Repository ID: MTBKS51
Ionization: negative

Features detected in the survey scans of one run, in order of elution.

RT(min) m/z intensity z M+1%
14.03 195.857 5.1e0 - -
14.04 114.938 1.6e1 - -
14.04 163.868 1.1e1 - -
14.04 128.928 6.8e0 - -
14.04 178.983 5.1e0 - -
14.05 160.844 9.9e0 - -
14.05 125.898 9.1e0 - -
14.05 274.779 4.1e0 - -
14.06 144.925 1.2e1 - -
14.07 293.183 1.6e1 - -
14.07 265.153 7.1e0 - -
14.07 368.972 5.1e0 - -
14.08 815.501 2.3e1 - -
14.09 816.487 1.3e1 - -
14.10 170.837 3.4e1 - -
14.10 200.857 2.4e1 - -
14.10 198.864 6.1e0 - -
14.10 706.456 5.0e0 - -
14.10 492.126 3.0e0 - -
14.10 132.901 3.0e0 - -
14.11 199.855 3.3e1 - -
14.11 405.259 2.0e1 - -
14.11 325.188 2.9e1 - -
14.11 1116.310 4.1e0 - -
14.12 1395.059 3.0e0 - -
14.13 174.831 1.4e1 - -
14.13 713.195 8.1e0 - -
14.13 118.013 4.6e0 - -
14.13 219.837 4.1e0 - -
14.14 123.900 6.1e0 - -
14.14 141.926 3.0e0 - -
14.15 101.931 1.5e1 - -
14.15 465.311 8.1e0 - -
14.15 349.209 5.1e0 - -
14.16 429.287 4.1e0 - -
14.16 120.902 6.1e0 - -
14.17 125.930 2.5e1 - -
14.17 183.021 8.7e0 - -
14.19 180.863 1.1e1 - -
14.19 104.931 4.1e0 - -
14.20 486.294 1.5e1 - -
14.20 1000.421 3.0e0 - -
14.21 170.837 2.6e1 - -
14.21 118.929 1.3e1 - -
14.22 114.937 2.6e1 - -
14.22 144.923 2.0e1 - -
14.22 101.929 1.2e1 - -
14.22 201.860 9.1e0 - -
14.22 830.513 3.0e0 - -
14.22 137.008 1.8e1 - -
14.22 112.988 1.5e1 - -
14.22 104.926 5.1e0 - -
14.22 132.870 4.1e0 - -
14.23 325.181 3.1e1 - -
14.23 118.904 1.3e1 - -
14.23 178.869 1.1e1 - -
14.24 485.285 2.9e1 - -
14.24 125.926 2.3e1 - -
14.24 216.852 1.4e1 - -
14.25 199.854 2.8e1 - -
14.25 135.896 8.1e0 - -
14.26 102.934 1.3e1 - -
14.27 172.832 2.8e1 - -
14.27 174.825 1.2e1 - -
14.27 741.465 9.1e0 - -
14.28 421.227 1.3e1 - -
14.28 141.925 4.1e0 - -
14.31 102.953 9.6e0 - -
14.31 299.254 7.1e0 - -
14.32 321.218 9.2e0 - -
14.32 311.176 9.1e0 - -
14.33 353.195 1.2e1 - -
14.33 104.930 6.1e0 - -
14.34 405.266 3.0e1 - -
14.36 197.854 1.2e1 - -
14.36 234.809 9.8e0 - -
14.36 178.861 8.1e0 - -
14.36 311.170 6.1e0 - -
14.37 485.286 2.8e1 - -
14.38 113.929 1.2e1 - -
14.38 161.866 1.2e1 - -
14.38 112.983 1.5e1 - -
14.39 200.858 2.4e1 - -
14.41 135.894 7.1e0 - -
14.43 114.937 2.0e1 - -
14.43 137.007 1.8e1 - -
14.44 125.929 2.9e1 - -
14.44 325.183 3.9e1 - -
14.45 815.499 3.1e1 - -
14.45 421.229 2.3e1 - -
14.45 741.484 1.3e1 - -
14.46 112.985 1.5e1 - -
14.46 153.875 8.1e0 - -
14.47 117.927 3.5e1 - -
14.47 741.463 1.5e1 - -
14.48 325.189 4.0e1 - -
14.49 831.478 1.0e1 - -
14.50 170.835 3.1e1 - -
14.52 174.831 1.6e1 - -
14.52 713.182 1.1e1 - -
